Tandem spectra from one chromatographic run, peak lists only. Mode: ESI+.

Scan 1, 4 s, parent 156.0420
[72.9373, 69]
[73.9379, 7]
[74.0964, 10]
[90.9476, 24]
[94.9947, 4]
[113.9635, 100]
[114.9648, 10]
[115.9643, 8]
[131.9742, 41]
[132.9755, 5]
[142.9664, 9]
[156.0421, 95]

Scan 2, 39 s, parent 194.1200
[58.0655, 15]
[135.0440, 63]
[176.1069, 6]
[194.1174, 100]

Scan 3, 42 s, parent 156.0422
[72.9373, 78]
[74.0965, 9]
[74.9380, 7]
[90.9311, 4]
[90.9476, 26]
[113.9637, 100]
[114.9658, 10]
[115.9640, 29]
[131.9743, 44]
[156.0420, 92]

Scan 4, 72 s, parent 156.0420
[53.9913, 4]
[72.9373, 73]
[73.9375, 7]
[74.0965, 9]
[74.9374, 6]
[90.9476, 22]
[108.8484, 4]
[113.9635, 88]
[114.9653, 10]
[115.9636, 10]
[130.0806, 5]
[131.9740, 39]
[132.9758, 5]
[146.0116, 4]
[151.9353, 4]
[156.0421, 100]

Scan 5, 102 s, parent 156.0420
[55.0291, 3]
[72.9373, 63]
[74.0964, 10]
[74.9378, 5]
[90.9475, 21]
[99.0697, 4]
[108.9139, 5]
[108.9582, 4]
[112.0531, 4]
[113.9635, 72]
[115.9640, 18]
[131.9740, 38]
[132.9762, 5]
[156.0420, 100]

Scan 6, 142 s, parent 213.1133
[66.9246, 6]
[88.0755, 12]
[113.8589, 8]
[182.1499, 6]
[213.1134, 100]

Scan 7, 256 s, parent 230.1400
[52.9049, 6]
[84.9596, 10]
[106.0121, 7]
[134.1519, 6]
[148.0865, 14]
[230.1399, 100]

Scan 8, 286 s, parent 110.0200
[67.0544, 15]
[72.9372, 15]
[87.0040, 100]
[90.9475, 7]
[96.0091, 9]

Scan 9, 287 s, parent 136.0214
[105.0703, 3]
[107.0854, 5]
[136.0213, 100]

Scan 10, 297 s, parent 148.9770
[50.9969, 19]
[93.0702, 31]
[121.0283, 100]
[130.9660, 26]
[148.9777, 30]

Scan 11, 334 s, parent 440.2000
[64.9729, 12]
[74.9216, 17]
[116.1291, 14]
[179.0973, 16]
[196.1906, 17]
[380.2862, 15]
[397.8228, 21]
[440.2020, 100]

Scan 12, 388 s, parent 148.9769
[54.0191, 36]
[66.0341, 42]
[71.0602, 39]
[73.9000, 35]
[93.0696, 59]
[121.0281, 100]

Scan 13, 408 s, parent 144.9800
[62.9294, 19]
[103.9554, 15]
[121.9660, 100]

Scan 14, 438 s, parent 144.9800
[62.9294, 19]
[103.9555, 13]
[121.9660, 100]

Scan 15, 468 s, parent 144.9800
[62.9294, 20]
[103.9554, 15]
[121.9660, 100]

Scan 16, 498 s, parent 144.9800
[62.9294, 20]
[103.9555, 14]
[121.9661, 100]

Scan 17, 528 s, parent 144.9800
[62.9294, 19]
[103.9555, 16]
[121.9661, 100]

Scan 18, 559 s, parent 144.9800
[62.9294, 20]
[103.9554, 15]
[121.9660, 100]

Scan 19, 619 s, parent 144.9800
[62.9294, 15]
[103.9554, 15]
[120.9649, 5]
[121.9661, 100]

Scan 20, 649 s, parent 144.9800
[62.9294, 16]
[103.9554, 11]
[121.9660, 100]

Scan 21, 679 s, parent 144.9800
[62.9294, 18]
[103.9556, 15]
[121.9660, 100]

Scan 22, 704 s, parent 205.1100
[72.9373, 10]
[113.9635, 100]
[131.9741, 40]
[163.0978, 23]
[164.0815, 9]
[205.1080, 36]

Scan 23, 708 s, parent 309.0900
[138.9926, 4]
[186.9923, 4]
[204.0196, 5]
[227.0353, 14]
[228.0193, 13]
[229.0139, 11]
[268.0615, 100]
[269.0650, 6]
[309.0882, 13]

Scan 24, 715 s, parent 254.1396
[107.0600, 8]
[117.9593, 11]
[172.0867, 10]
[213.1135, 13]
[220.8848, 8]
[231.8975, 6]
[254.1400, 100]

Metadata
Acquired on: Q Exactive
Method: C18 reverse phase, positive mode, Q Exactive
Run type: blank
Data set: ONR Primary - plasma
MassIVE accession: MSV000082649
